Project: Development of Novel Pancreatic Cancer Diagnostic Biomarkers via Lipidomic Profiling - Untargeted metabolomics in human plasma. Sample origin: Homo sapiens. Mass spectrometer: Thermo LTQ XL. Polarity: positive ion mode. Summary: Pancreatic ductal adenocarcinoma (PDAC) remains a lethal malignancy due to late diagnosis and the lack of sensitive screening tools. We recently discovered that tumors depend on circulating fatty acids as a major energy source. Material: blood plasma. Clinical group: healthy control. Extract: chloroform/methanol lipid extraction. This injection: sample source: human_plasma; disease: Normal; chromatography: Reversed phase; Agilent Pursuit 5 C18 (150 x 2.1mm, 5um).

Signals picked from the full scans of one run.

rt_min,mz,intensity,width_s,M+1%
12.27,391.283,3.9e5,283,-
12.41,280.161,2.8e5,6,-
12.43,100.998,2.7e5,8,-
12.64,157.061,2.7e5,4,-
12.74,367.334,7.6e5,14,-
12.74,369.349,4.3e5,15,-
12.74,100.998,2.8e5,6,-
13.00,260.192,2.4e5,3,-
13.05,171.098,2.5e5,10,-
13.11,158.963,2.9e5,7,-
13.24,122.125,4.1e5,104,-
13.26,135.101,3.5e5,110,-
13.28,413.265,2.9e5,4,-
13.33,533.524,2.2e6,14,33
13.92,279.158,1.8e6,484,-
13.92,438.502,7.0e5,24,-
13.92,205.085,3.8e5,204,-
14.15,100.998,3.1e5,8,-
14.26,157.082,6.9e5,30,-
14.34,90.976,2.9e5,6,-
14.36,157.067,3.5e5,5,-
14.42,550.590,3.3e5,6,-
14.43,302.143,6.4e5,307,-
14.43,157.061,3.3e5,10,-
14.50,90.976,3.0e5,5,-
14.53,365.301,3.0e5,4,-
14.61,157.061,3.2e5,3,-
14.68,100.998,3.4e5,116,-
14.69,157.081,7.3e5,28,-
14.69,157.067,3.8e5,11,-
14.85,413.265,4.4e5,121,-
14.90,365.301,3.2e5,3,-
14.92,157.082,7.6e5,28,-
14.92,157.067,3.3e5,5,-
15.03,115.014,5.0e5,434,-
15.04,158.963,4.5e5,202,-
15.05,90.976,3.6e5,38,-
15.07,185.092,1.2e6,464,-
15.07,143.045,9.3e5,453,-
15.07,157.067,4.0e5,9,-
15.12,365.301,3.2e5,5,-
15.16,301.140,4.0e6,371,-
15.16,281.171,2.2e6,505,-
15.16,226.950,6.8e5,201,-
15.16,309.202,4.6e5,337,-
15.19,157.067,3.6e5,10,-
15.23,365.301,3.1e5,4,-
15.38,391.282,3.0e5,6,-
15.40,157.082,7.2e5,30,-
15.40,157.067,3.7e5,16,-
15.42,205.085,3.1e5,2,-
15.52,391.282,3.2e5,17,-
15.52,205.085,3.1e5,7,-
15.76,369.350,8.4e5,46,-
15.86,671.571,4.3e5,58,-
15.86,561.555,4.3e5,15,-
15.86,157.067,3.4e5,10,-
15.96,157.082,5.8e5,2,-
16.14,157.067,3.2e5,12,-
16.30,157.082,6.5e5,19,-
16.30,309.202,3.9e5,91,-
16.30,157.067,3.0e5,3,-
16.34,157.079,6.6e5,6,-
16.36,135.101,3.0e5,4,-
16.44,157.083,6.2e5,7,-
16.45,205.085,3.4e5,84,-
16.47,157.061,3.0e5,6,-
16.52,413.264,4.3e5,70,-
16.52,135.101,3.0e5,11,-
16.55,157.081,6.7e5,14,-
16.55,391.283,4.2e5,74,-
16.58,100.998,2.7e5,3,-
16.74,157.061,3.1e5,4,-
16.75,100.998,3.0e5,11,-
16.79,135.101,3.1e5,6,-
16.86,157.080,6.9e5,19,-
16.94,466.532,1.4e6,28,33
17.08,157.061,3.4e5,5,-
17.30,195.035,4.5e5,12,-
17.46,316.308,3.9e5,7,-
17.51,294.937,7.9e5,10,-
17.51,362.925,5.7e5,10,-
17.54,83.046,3.2e6,12,-
17.54,158.963,3.1e6,12,-
17.54,90.976,2.7e6,11,-
17.54,157.082,1.1e6,47,-
17.55,226.950,3.8e6,12,-
17.58,135.101,4.1e5,41,-
17.62,220.933,8.0e5,3,-
17.63,152.946,8.7e5,4,-
17.72,145.017,1.3e7,9,-
17.72,129.039,3.8e6,7,-
17.72,161.065,3.7e6,7,-
17.72,191.022,2.9e6,2,-
17.72,177.043,1.5e6,9,-
17.72,258.997,1.2e6,5,-
17.73,189.096,1.5e7,8,10
17.73,205.074,1.4e7,10,8
17.73,274.974,1.1e6,7,-
17.90,121.122,2.3e7,29,-
18.01,195.035,3.3e5,5,-
18.09,149.116,3.3e5,9,-
18.16,185.116,3.2e5,2,-
18.32,121.122,2.8e7,19,-
18.48,316.308,8.0e5,34,-
18.48,185.117,3.1e5,3,-
18.69,121.122,2.6e7,18,-
18.75,62.068,3.6e5,5,-
18.79,185.116,3.0e5,6,-
18.98,185.116,3.4e5,18,-
19.03,149.116,4.1e5,58,-
19.13,62.067,3.0e5,5,-
19.22,121.122,2.7e7,43,-
19.49,149.116,3.9e5,19,-
19.58,121.122,2.5e7,4,-
19.63,185.116,3.2e5,4,-
19.78,149.116,3.5e5,16,-
19.81,185.116,3.3e5,9,-
